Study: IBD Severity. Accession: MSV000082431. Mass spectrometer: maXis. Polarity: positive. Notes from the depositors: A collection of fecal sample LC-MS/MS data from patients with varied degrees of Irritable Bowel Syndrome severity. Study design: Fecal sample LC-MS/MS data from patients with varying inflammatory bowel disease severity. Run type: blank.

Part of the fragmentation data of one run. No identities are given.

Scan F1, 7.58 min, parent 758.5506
460.2779=7,459.2908=61,458.2865=100,457.3145=6,418.2961=9,
399.2116=7,363.1647=8,325.1817=7,323.1464=20,267.1147=9,
255.1290=7,249.1081=11,225.1054=7,223.0894=12,209.0693=7,
201.1177=7,199.0526=7,181.0827=6,179.1000=6,179.0652=12,
109.1032=7,106.0636=6

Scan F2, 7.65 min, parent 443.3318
443.3298=19,297.2074=3,257.2250=3,201.1629=4,182.1205=3,
181.1192=27,179.1050=3,166.0835=4,165.0878=100,165.0505=3,
161.1304=8,151.0755=3,147.1147=3,145.1283=3,137.0955=8,
135.1164=4,123.1135=5,109.1007=4,107.0833=4,99.0434=6,
95.0838=6,93.0720=3

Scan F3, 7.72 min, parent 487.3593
487.3583=100,485.3487=10,428.2259=6,401.1769=6,354.1963=7,
255.1840=5,233.0711=5,210.1104=5,189.1312=6,181.0887=6,
176.1148=5,173.0942=8,159.1222=8,154.0492=5,147.0760=6,
137.0579=11,132.9906=6,123.1156=7,123.0778=6,123.0441=11,
121.1023=6,113.0564=6

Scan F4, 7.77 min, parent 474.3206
253.1743=6,239.1282=6,221.0728=6,210.0787=6,198.0734=6,
196.0578=100,195.0924=5,181.1190=10,179.0483=6,178.0496=62,
166.0894=24,165.0903=33,160.0344=8,154.0494=10,153.0416=9,
137.0556=12,136.0608=5,133.0994=9,124.0897=5,123.0683=6,
97.0514=6,93.0694=6

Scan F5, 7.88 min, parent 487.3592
487.3619=100,371.3587=7,365.1853=7,331.2202=6,329.0964=6,
314.1262=6,265.0793=6,239.0889=6,228.0926=8,197.1461=8,
195.1377=6,183.1201=7,175.1102=6,172.0880=5,165.0909=11,
149.1364=6,149.0563=6,119.0856=7,113.0253=6,97.0683=7,
95.0874=8,86.0972=9

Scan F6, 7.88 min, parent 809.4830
792.4803=8,791.5145=7,791.4603=7,751.3810=7,691.3552=7,
666.3873=12,586.2828=7,502.3055=8,501.3037=11,489.3131=15,
462.1979=9,415.2115=7,379.1729=8,304.1724=12,303.1702=100,
297.1232=14,285.1198=15,227.1254=9,212.1391=7,209.0789=10,
180.1027=57,91.0530=7

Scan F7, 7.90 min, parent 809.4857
791.4666=17,751.3954=9,666.3981=12,587.2789=9,533.3031=9,
491.2385=7,490.3167=9,489.3025=11,462.1877=10,370.2790=7,
369.1931=8,304.1695=15,303.1651=100,293.1924=7,285.1306=7,
283.1030=6,257.1501=7,251.1214=6,239.1051=8,181.0822=8,
180.0993=88,180.0239=7

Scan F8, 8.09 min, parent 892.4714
892.4625=100,720.3438=8,463.2055=7,438.1587=7,416.1964=7,
403.1951=9,346.2505=7,344.1824=8,338.2249=10,338.1635=10,
327.1867=8,320.2047=6,297.1613=7,295.1514=7,268.1195=8,
225.1066=7,207.1424=7,197.0633=7,187.1372=7,181.0859=7,
137.1307=6,129.9859=6

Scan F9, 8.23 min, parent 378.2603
360.2552=5,358.2209=4,342.3243=5,300.1830=5,289.2204=4,
206.1632=4,206.0869=4,179.1060=5,163.0693=4,154.0441=4,
138.0408=4,137.0440=9,136.0383=100,129.0521=4,122.0573=5,
111.0653=4,110.0603=8,109.0972=8,108.0439=22,97.0664=4,
95.0835=9,92.0530=6

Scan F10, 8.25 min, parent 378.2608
378.2596=11,360.2482=6,334.2682=2,304.1859=1,248.1254=2,
223.0916=1,206.0855=3,164.0346=2,154.0509=9,152.1542=1,
138.0520=4,137.1316=2,137.0417=7,136.0385=100,123.1168=1,
110.0611=8,109.1034=3,109.0478=2,108.0455=22,95.0846=6,
92.0538=2,80.0508=1

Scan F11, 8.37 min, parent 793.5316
417.2790=10,416.2753=45,398.2613=3,380.2764=4,379.2674=22,
378.2598=100,348.2081=3,334.1913=3,320.1888=3,304.1494=3,
278.1377=10,263.2346=7,250.1046=4,245.2269=4,179.1770=3,
155.0540=3,154.0498=12,147.1155=3,136.0380=13,109.0998=3,
97.1058=3,95.0875=3

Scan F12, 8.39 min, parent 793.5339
450.2895=7,449.2820=7,417.2791=17,416.2764=43,379.2592=24,
378.2607=100,335.2003=6,307.1908=7,306.1682=6,293.1531=8,
278.1346=9,269.1447=7,263.2346=10,250.1105=7,245.2271=6,
236.0923=9,209.0796=7,154.0493=21,147.1199=8,137.0423=7,
136.0357=9,101.0640=6

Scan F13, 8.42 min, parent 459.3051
459.3088=100,457.3424=11,441.2894=5,416.2592=5,287.0296=5,
273.0761=5,268.0377=5,266.1989=9,257.1791=5,247.1430=6,
243.0831=5,221.1127=5,193.0840=4,186.0938=5,183.0619=5,
182.0808=5,177.1243=5,163.1506=5,154.0491=6,123.0425=5

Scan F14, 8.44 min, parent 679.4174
679.4135=100,677.3956=3,620.3720=2,538.5135=3,449.3010=2,
434.1769=4,401.2248=2,393.1554=2,379.2426=2,361.1807=2,
326.1297=2,319.1759=2,295.1629=2,281.1304=3,268.1268=3,
267.1164=2,213.1069=3,193.0815=2,184.0705=14,179.1121=2,
160.1259=2,137.1281=2

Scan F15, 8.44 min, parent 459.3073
459.3053=100,457.3503=14,365.3052=3,223.0875=3,201.1576=3,
191.1076=5,183.0614=5,180.0750=4,179.0816=3,165.1683=3,
165.0938=6,165.0579=4,163.1171=5,154.0932=4,149.0904=3,
147.1152=4,133.1020=4,129.9873=4,122.0347=3,115.0740=4,
109.0993=5,94.0793=3

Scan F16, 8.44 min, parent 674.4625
528.2962=10,527.3024=19,490.2568=6,489.2469=11,472.2375=7,
471.2363=25,434.1854=7,433.1853=23,415.1713=39,379.2500=15,
324.1873=26,323.1862=100,268.1249=25,267.1219=93,219.1696=6,
217.1231=7,209.0749=7,205.1221=11,184.0730=63,181.0842=7,
167.0699=7,161.0848=5

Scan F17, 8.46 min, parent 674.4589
583.3625=7,545.3033=4,527.2955=33,489.2459=7,472.2324=6,
471.2333=21,434.1781=7,433.1778=27,416.1752=7,415.1703=31,
379.2492=7,325.1889=6,324.1832=20,323.1822=81,268.1207=6,
267.1190=100,219.1752=12,184.0708=35,179.0736=4,150.0638=4,
115.0781=5,107.0452=5

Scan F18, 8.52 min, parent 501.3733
499.3021=17,375.1803=4,325.2286=12,255.1205=8,254.1766=3,
253.1732=14,236.1165=4,221.1085=3,217.1147=3,197.0784=8,
193.0780=4,185.1310=3,181.1172=44,169.0850=3,167.1044=4,
166.0903=12,165.0881=100,153.0855=4,147.0416=3,141.0594=3,
123.0430=3,113.0595=4

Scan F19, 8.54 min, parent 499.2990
499.3002=100,433.2954=5,325.2361=8,311.1514=5,267.1161=9,
255.1179=6,253.1726=6,237.1398=8,236.1293=9,221.0474=5,
208.1275=6,197.0751=7,195.0989=5,182.1225=7,181.1186=28,
179.1055=7,177.1626=7,165.0871=76,164.0867=6,135.0439=5,
119.0867=7,95.0870=8

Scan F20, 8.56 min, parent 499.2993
499.2946=100,489.5910=4,331.2568=5,311.1898=6,295.1888=5,
239.1150=8,236.1230=21,221.0505=4,217.0486=4,193.0787=5,
181.1185=20,179.0578=4,165.0863=26,165.0565=4,162.1293=4,
151.1351=4,147.0450=4,137.0583=10,133.0966=4,123.0391=6,
118.0871=4,110.0984=4

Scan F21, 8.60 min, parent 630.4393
564.3770=5,563.3640=5,505.3303=9,447.2927=15,389.2484=16,
331.2049=5,298.2788=23,297.2770=100,291.2144=7,266.2529=8,
265.2504=36,255.1175=5,248.2390=5,247.2415=21,233.1731=10,
199.1672=5,177.1616=6,175.1309=16,157.1214=12,117.0906=28,
115.0755=6,95.0857=9

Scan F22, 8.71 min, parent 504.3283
504.3294=100,445.3124=19,444.3153=58,393.2049=15,392.2090=33,
388.2455=15,333.1869=8,332.1834=27,305.1726=10,255.1404=13,
254.1416=26,252.1211=10,237.1296=8,236.1296=69,218.1197=14,
216.0962=17,190.1219=29,163.1268=12,163.1094=19,162.1301=13,
161.1021=9,109.0690=9

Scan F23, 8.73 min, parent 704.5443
701.4736=2,394.2925=4,393.2813=18,392.2788=100,375.2603=2,
374.2701=6,335.2630=3,330.1636=2,313.2757=2,299.2550=4,
295.1474=2,263.2369=3,239.0876=2,225.1059=2,197.0747=2,
193.0834=3,184.0732=16,182.0857=2,179.1799=2,141.1279=3,
136.0381=3,123.0447=2

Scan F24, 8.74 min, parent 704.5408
672.3680=7,644.4128=4,419.2356=4,394.2867=5,393.2769=38,
392.2769=100,385.1849=4,383.1677=3,335.2527=6,319.2179=4,
311.1429=4,309.1638=4,307.1515=4,299.2534=7,279.1569=3,
263.2307=4,195.0998=4,184.0712=22,151.1153=3,136.0416=6,
123.0388=4,81.0719=3

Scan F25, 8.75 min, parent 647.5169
418.2878=7,405.2558=7,392.2691=14,361.2604=6,339.1774=6,
337.1296=9,336.2530=30,335.2540=100,334.1802=6,329.1700=9,
313.1563=6,271.1114=7,267.1187=7,221.1141=6,209.0804=7,
195.0977=10,175.1502=6,163.0729=6,148.9331=6,139.0750=6,
123.0401=10,122.0494=9

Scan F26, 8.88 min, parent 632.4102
632.4046=100,630.4601=7,630.3854=9,573.3939=7,572.3859=12,
520.2837=8,487.3781=7,461.2610=6,460.2607=30,408.1631=16,
379.2802=7,329.1541=9,307.1848=8,269.0986=10,253.1074=10,
237.1085=11,209.0840=7,197.0788=12,179.1047=6,164.0821=8,
140.0724=6,137.0629=8

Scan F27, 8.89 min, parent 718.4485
718.4432=100,716.4379=13,659.4599=7,658.4265=18,546.3047=12,
445.2866=7,417.1986=7,399.1861=8,379.1729=7,369.2204=6,
334.1550=6,306.1706=12,265.1064=6,238.0802=8,209.0752=12,
197.0818=8,195.0645=9,183.0656=11,177.0909=7,137.0941=8,
137.0523=6,108.0519=7

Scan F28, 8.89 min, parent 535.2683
535.2659=100,533.3741=8,477.2583=6,476.2559=9,475.2704=5,
473.3741=5,420.2274=6,291.2014=7,290.0979=6,271.1133=5,
267.1175=5,255.1153=6,223.1231=5,201.1683=5,186.0796=6,
181.0845=6,179.0677=9,163.0797=5,153.0565=6,137.0572=13,
123.0406=19,97.1041=6

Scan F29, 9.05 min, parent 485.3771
485.3767=100,482.2578=7,394.2139=5,375.1666=10,325.1592=7,
297.1154=6,239.0851=6,238.1232=7,237.1133=6,193.1279=6,
193.0816=11,178.0520=9,177.1279=5,165.1652=6,164.1500=5,
155.0658=5,151.1470=12,135.0814=9,126.0247=6,122.0648=5,
111.0430=11,109.0631=6

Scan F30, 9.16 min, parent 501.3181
501.3198=100,499.2633=3,369.1265=4,312.1420=3,301.1751=4,
281.1049=3,275.0895=4,256.1296=4,255.1187=5,253.1125=4,
237.1432=4,237.1060=3,233.1199=3,223.0999=3,181.0829=5,
179.0674=7,169.0846=7,151.0831=3,139.0769=4,125.0734=5,
123.0416=10,97.0694=3

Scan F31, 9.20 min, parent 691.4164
691.4190=100,565.3867=5,563.3842=6,447.2973=9,447.1903=6,
441.2416=5,405.2527=5,343.1687=6,333.2900=5,329.1519=6,
327.1652=5,305.0992=5,295.1125=7,279.1349=5,267.1164=6,
225.0765=6,209.0798=10,181.0417=5,180.1069=6,139.0784=5,
109.1028=5,97.0630=5

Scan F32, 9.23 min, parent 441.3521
441.3538=100,311.1398=7,296.1654=6,251.1248=6,237.1444=5,
235.1248=11,223.1452=9,206.1249=5,201.1653=6,201.1154=6,
197.0782=13,193.0819=11,191.0649=8,181.0817=15,179.0666=7,
165.0856=6,161.0932=7,149.0987=6,137.1280=6,137.0528=10,
135.1116=5,81.0711=6

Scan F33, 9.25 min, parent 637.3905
637.3956=42,635.3936=13,634.4935=8,576.3843=7,575.3682=6,
477.3440=6,351.1777=6,349.1598=8,323.1474=6,292.1602=6,
290.1750=6,275.1510=7,271.1153=8,237.1030=6,235.0910=12,
212.0973=18,211.0968=100,209.0790=13,205.0822=7,193.0816=8,
181.0857=14,139.0730=6

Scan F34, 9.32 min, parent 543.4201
543.4267=100,482.3896=12,432.2333=12,370.2437=8,267.0771=9,
265.1040=7,258.1328=23,240.1179=9,233.1160=7,223.1342=8,
212.1307=12,205.0775=7,197.0758=11,195.0966=11,194.1173=8,
184.0635=12,183.0663=21,178.1391=8,174.0758=9,156.0610=14,
149.1274=7,139.0419=7

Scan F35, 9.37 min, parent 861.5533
731.4083=15,676.3395=12,675.3484=21,637.2948=9,619.2859=23,
581.2335=34,564.2423=8,563.2300=17,551.3572=7,546.3707=8,
544.3582=7,528.3104=19,527.2947=92,472.2302=15,471.2315=100,
459.2206=8,442.2867=17,420.3123=12,416.1740=33,415.1706=72,
163.1086=7,123.0410=17

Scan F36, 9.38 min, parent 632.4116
632.4138=100,630.3891=9,576.3419=5,574.3929=6,573.3988=11,
572.3920=19,520.2839=6,460.2667=7,326.1581=8,308.1482=24,
293.1745=27,280.1584=5,272.1277=6,267.1413=5,266.1370=15,
262.1422=19,255.1160=7,244.1353=9,211.0974=25,191.1436=5,
165.0506=5,137.0547=7

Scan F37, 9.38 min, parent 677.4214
677.4192=100,618.3904=7,617.4012=24,565.2822=5,557.3834=11,
420.2842=5,385.1763=5,355.2733=7,293.1395=10,275.1291=6,
265.1455=17,248.1301=7,247.1346=5,209.0768=6,197.0699=6,
193.0846=6,189.0881=5,184.0713=9,181.0850=6,175.0796=5,
133.0634=5,123.0409=5

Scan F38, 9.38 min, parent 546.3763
546.3698=100,544.3589=17,543.4236=15,490.3175=7,435.2442=8,
434.2462=31,432.2342=12,376.3849=15,306.1285=6,295.1233=7,
279.1570=7,255.0852=10,227.0932=8,223.1015=8,209.0791=11,
185.0786=19,184.0715=7,183.0621=23,165.0959=7,164.0804=8,
116.0792=10,91.0534=10

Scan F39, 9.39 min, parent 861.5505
693.3543=9,676.3555=11,675.3499=14,637.3034=13,619.2891=14,
581.2354=40,563.2303=17,546.3764=15,528.3016=12,527.2982=61,
505.3405=13,472.2399=19,471.2361=45,464.2727=12,416.1742=18,
415.1757=100,339.1785=9,337.1669=15,259.1685=11,211.0914=9,
181.0829=11,123.0426=9

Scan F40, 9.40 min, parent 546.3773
546.3757=100,544.3528=10,510.0975=9,489.3184=4,435.2617=4,
434.2534=15,432.2303=8,376.3884=4,277.1761=7,225.0795=4,
223.0952=5,207.0956=8,207.0570=5,185.0791=5,183.0609=26,
181.0824=6,167.0692=10,165.0517=8,163.0791=8,139.0763=9,
137.0597=11,101.0598=6

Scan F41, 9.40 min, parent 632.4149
632.4120=100,630.4020=13,573.3918=10,572.3885=27,569.4271=12,
460.2586=10,388.2429=8,309.1683=9,308.1487=21,307.1491=7,
293.1710=21,290.1371=8,280.1455=7,262.1467=16,255.1237=8,
244.1339=11,238.1101=7,235.1609=9,234.1495=11,212.0952=8,
211.0937=48,209.0798=11

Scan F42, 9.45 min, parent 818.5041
818.5015=100,547.3749=9,479.3339=7,460.2667=7,410.2131=10,
400.0576=7,367.2085=10,363.1850=7,333.1924=10,283.2179=7,
255.1313=11,223.0891=10,209.0808=9,199.1539=7,185.0791=19,
184.0690=15,137.0562=9,123.1185=7,123.0401=11,116.0708=7,
115.0775=14,113.0266=7

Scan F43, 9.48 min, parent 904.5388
904.5431=100,902.6237=8,902.5609=8,866.5938=10,848.5695=6,
732.4572=7,513.2681=7,510.3116=8,494.3822=6,493.3168=18,
492.3116=62,432.9823=7,358.2897=6,358.2020=5,327.1058=6,
325.1201=6,304.9947=6,302.1458=7,296.1580=5,184.0600=6,
175.1157=5,123.0391=14

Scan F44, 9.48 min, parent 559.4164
501.3878=6,441.3161=5,353.2301=4,309.2021=12,282.1737=6,
281.1714=7,256.1293=4,255.1240=4,253.0980=4,237.1406=6,
208.1339=4,199.0954=6,197.0833=6,195.0622=6,193.1185=36,
193.0840=7,181.0848=7,179.1034=5,178.0886=13,177.0881=100,
153.0931=7,123.0810=12

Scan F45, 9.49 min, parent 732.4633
732.4634=100,730.4335=4,673.4235=3,672.4378=15,561.3058=4,
560.3131=6,475.3915=4,397.1777=4,381.1862=5,324.1790=8,
307.1750=7,306.1672=40,288.1600=5,270.1402=3,260.1646=18,
255.1154=5,253.1039=5,251.1236=4,249.1739=4,237.1069=6,
197.0821=7,181.0806=5

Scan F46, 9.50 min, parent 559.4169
500.3608=4,449.2653=10,448.2661=18,413.2900=5,389.2531=7,
337.2362=11,309.1998=13,281.1705=11,237.1530=4,236.1257=17,
199.0924=6,195.1001=4,194.1244=6,193.1195=26,193.0791=4,
191.1016=4,181.1178=7,181.0835=10,179.0703=4,178.0909=13,
177.0865=100,137.1292=5

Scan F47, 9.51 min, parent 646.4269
646.4244=100,644.4122=5,587.4031=8,586.4044=15,535.2967=3,
534.2963=15,474.2797=9,362.1547=5,322.1594=2,281.1549=6,
280.1508=26,278.1402=2,263.1406=2,262.1407=11,255.1158=4,
241.1036=2,235.1489=6,234.1462=16,207.1335=5,197.0784=2,
137.0558=3,123.0408=4

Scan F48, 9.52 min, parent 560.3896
560.3854=100,558.3792=5,501.3830=5,500.3755=7,449.2705=5,
448.2620=38,446.2537=4,336.1362=7,334.1273=5,318.1319=6,
309.2029=6,281.1659=4,276.1174=5,237.1358=4,236.1304=15,
208.1295=7,197.0774=13,193.1183=10,181.1209=8,181.0831=4,
177.0853=16,150.1317=4

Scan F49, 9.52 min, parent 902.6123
884.5973=10,867.6081=6,849.5890=6,848.5919=13,589.4666=4,
560.3907=15,511.3203=5,510.3278=14,494.3138=16,493.3100=42,
492.3074=100,483.2158=5,480.2489=5,478.2423=5,367.2006=4,
365.1539=6,357.2771=15,339.2599=9,267.1188=5,240.1234=5,
236.0912=9,194.1186=4

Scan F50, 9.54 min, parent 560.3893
560.3903=100,558.3721=14,500.3700=4,451.2144=4,449.2659=11,
448.2647=40,446.2454=6,388.2441=6,337.1409=3,336.1381=11,
334.1250=4,276.1198=7,254.1381=3,237.1291=3,236.1255=21,
208.1306=4,199.0916=3,197.0786=7,181.1224=13,181.0849=6,
179.0672=4,177.0874=9

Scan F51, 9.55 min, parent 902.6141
902.6112=12,899.5458=9,866.5986=6,866.5704=6,849.5759=9,
848.5660=6,560.4294=6,560.3837=15,511.3167=7,510.3069=11,
494.3231=17,493.3161=39,493.1460=5,492.3054=100,478.2513=11,
445.2033=6,365.1950=8,358.2753=7,357.2728=9,339.2734=10,
229.2012=6,164.9843=6

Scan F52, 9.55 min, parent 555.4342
446.2488=14,334.1241=8,297.1309=5,295.1507=4,254.1349=13,
252.1193=5,239.0583=5,237.1277=15,236.1271=100,235.0981=4,
234.1112=10,209.1175=4,209.0751=8,208.1314=22,195.1002=5,
193.0832=5,193.0536=4,181.1227=37,181.0783=7,179.1053=5,
163.1096=5,123.0424=11

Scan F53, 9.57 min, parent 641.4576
641.4505=21,639.4272=22,584.3967=20,478.3202=18,477.3138=94,
472.2610=12,410.3005=14,315.1637=11,298.1621=51,281.1475=16,
280.1532=100,279.1226=9,278.1352=30,262.1391=29,260.1239=21,
235.1351=10,234.1474=34,232.1294=10,216.1418=10,197.0741=11,
195.0975=17,181.0797=16

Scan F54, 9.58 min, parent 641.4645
639.4244=13,478.3226=24,477.3156=52,472.2659=8,410.2857=16,
323.1456=9,299.1631=9,298.1625=60,281.1534=16,281.1358=20,
280.1552=100,278.1329=21,267.1150=7,262.1406=39,260.1237=12,
253.1439=14,244.1326=12,235.1317=18,234.1479=43,223.0925=10,
216.1382=22,123.0824=7

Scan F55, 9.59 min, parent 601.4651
601.4598=100,423.0920=7,347.1416=7,341.1510=7,335.0934=6,
332.2379=6,305.1377=7,299.0949=7,283.1074=11,269.1319=8,
253.0999=6,221.1131=9,197.0808=13,193.0764=8,191.1335=6,
185.0746=7,167.1011=6,163.1503=8,159.1253=6,155.0696=7,
151.1101=7,123.1170=7

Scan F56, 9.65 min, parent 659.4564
659.4559=100,600.4413=9,599.4385=11,577.4451=12,548.3311=6,
547.3390=13,487.3153=6,465.3253=8,417.2607=6,381.2728=11,
353.2023=20,335.1297=4,334.1242=9,333.1323=10,271.1121=5,
270.1635=5,269.1463=7,239.1232=6,205.0757=4,197.0802=9,
195.0974=5,123.0456=8

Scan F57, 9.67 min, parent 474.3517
474.3471=100,472.3347=3,471.3294=4,417.3702=6,363.2195=3,
362.2256=53,306.1502=3,305.1298=3,251.0942=3,250.1046=14,
237.1309=3,237.1036=3,232.0950=4,197.0735=4,169.0830=3,
167.0755=3,155.0653=6,151.0714=4,147.1177=4,137.1157=4,
125.0565=3,99.0466=3

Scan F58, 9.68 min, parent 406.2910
352.1401=5,295.1646=8,294.1585=12,289.1674=4,265.0643=6,
248.1593=5,207.1377=4,205.0814=4,204.1763=5,183.0554=4,
182.0430=100,181.0845=9,164.0749=4,164.0358=4,154.0496=44,
136.0391=8,120.0431=6,93.0698=3

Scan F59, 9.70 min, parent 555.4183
555.4261=28,443.2835=17,392.2809=13,391.2789=100,367.1666=9,
279.1581=15,255.1330=12,254.1364=47,252.1241=24,237.1352=10,
236.1257=62,234.1154=21,209.0728=10,208.1369=16,193.1147=12,
193.0826=15,190.1224=16,165.0947=10,162.1243=12,125.0960=11,
123.0416=14,121.1025=12

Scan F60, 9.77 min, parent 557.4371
557.4341=100,446.2499=8,386.2410=9,311.1501=7,267.1180=7,
253.1075=10,251.1293=7,237.1073=13,235.1358=8,234.1117=8,
215.1289=6,209.0838=11,207.1009=9,197.0754=9,195.1048=11,
192.1489=8,188.1115=8,181.0850=9,157.0927=7,149.0623=7,
133.0411=6,123.0418=7

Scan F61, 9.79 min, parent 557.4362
557.4413=100,515.4277=6,498.3372=6,391.2863=7,386.2271=10,
351.2098=6,337.1636=7,334.1329=7,325.1625=6,311.1472=11,
297.1266=8,267.1678=7,267.1209=6,237.1020=7,227.1105=6,
195.0619=15,193.0436=11,188.1052=7,181.0824=16,171.0634=6,
149.0927=6,137.0601=7

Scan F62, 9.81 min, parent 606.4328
606.4311=67,494.3029=13,434.2878=69,382.1799=20,364.1707=14,
337.1804=15,336.1756=71,323.1644=21,322.1616=55,294.1664=17,
279.1194=16,277.1568=25,276.1571=100,267.1529=12,259.1490=15,
258.1478=42,235.1316=21,217.1202=32,207.1390=14,190.1226=23,
177.0873=34,172.1161=14

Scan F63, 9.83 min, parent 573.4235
573.4218=99,571.4545=16,462.3019=13,461.2943=29,359.2314=17,
349.1743=15,331.2294=20,329.1596=10,311.1415=10,295.1519=12,
265.1311=10,248.0909=12,247.1024=21,241.0692=10,237.1490=9,
237.1102=17,223.1290=17,197.0828=21,193.1190=29,191.1046=10,
177.0888=100,147.1183=10
